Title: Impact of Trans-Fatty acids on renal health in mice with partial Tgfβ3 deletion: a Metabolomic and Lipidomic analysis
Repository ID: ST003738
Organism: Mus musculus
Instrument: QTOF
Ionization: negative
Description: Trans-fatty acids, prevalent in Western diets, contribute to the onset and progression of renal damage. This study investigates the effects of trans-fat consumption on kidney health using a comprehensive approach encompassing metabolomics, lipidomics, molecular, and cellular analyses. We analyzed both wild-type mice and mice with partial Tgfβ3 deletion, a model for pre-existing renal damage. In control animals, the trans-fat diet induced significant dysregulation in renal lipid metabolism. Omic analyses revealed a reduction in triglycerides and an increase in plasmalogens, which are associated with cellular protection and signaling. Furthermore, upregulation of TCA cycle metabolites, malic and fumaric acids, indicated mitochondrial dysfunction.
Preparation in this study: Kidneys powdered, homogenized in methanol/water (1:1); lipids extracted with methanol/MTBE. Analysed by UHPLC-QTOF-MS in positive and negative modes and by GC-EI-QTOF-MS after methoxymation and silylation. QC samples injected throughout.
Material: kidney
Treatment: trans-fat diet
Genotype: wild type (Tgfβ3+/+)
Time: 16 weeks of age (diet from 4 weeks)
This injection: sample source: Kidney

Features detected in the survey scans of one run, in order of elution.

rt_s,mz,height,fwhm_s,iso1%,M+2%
46,411.106,3.8e3,6,-,-
46,403.147,3.7e3,8,-,-
46,436.005,3.6e3,7,-,-
46,277.071,3.6e3,6,-,-
46,638.212,3.4e3,6,43,-
46,247.061,3.2e3,5,-,-
46,450.137,3.0e3,6,-,-
46,763.227,3.0e3,4,-,-
46,471.150,2.8e3,7,-,-
46,455.041,2.7e3,6,-,-
46,283.076,2.5e3,8,-,-
46,375.130,2.4e3,4,-,-
46,333.057,2.4e3,5,-,-
46,172.989,2.3e3,10,-,-
46,524.176,2.3e3,9,-,-
46,520.911,2.2e3,10,-,-
46,742.188,2.1e3,4,-,-
46,181.835,2.1e3,4,-,-
46,546.092,1.9e3,5,-,-
46,244.977,1.9e3,5,-,-
46,589.119,1.8e3,4,-,-
46,801.186,1.7e3,5,-,-
46,185.992,1.7e3,4,-,-
46,255.086,1.6e3,5,-,-
46,484.934,1.5e3,6,-,-
46,116.034,1.4e3,10,-,-
46,279.087,1.3e3,5,-,-
46,453.102,1.3e3,4,-,-
46,364.105,1.2e3,5,-,-
46,497.886,1.2e3,4,-,-
46,372.105,1.2e3,5,-,-
47,376.066,3.6e3,11,-,-
47,177.843,3.1e3,5,-,-
47,114.023,3.1e3,9,-,-
47,107.048,2.9e3,6,-,-
47,243.898,2.8e3,5,-,-
47,385.136,2.7e3,6,-,-
47,215.886,2.7e3,4,-,-
47,170.868,2.6e3,6,-,-
47,389.130,2.5e3,9,-,-
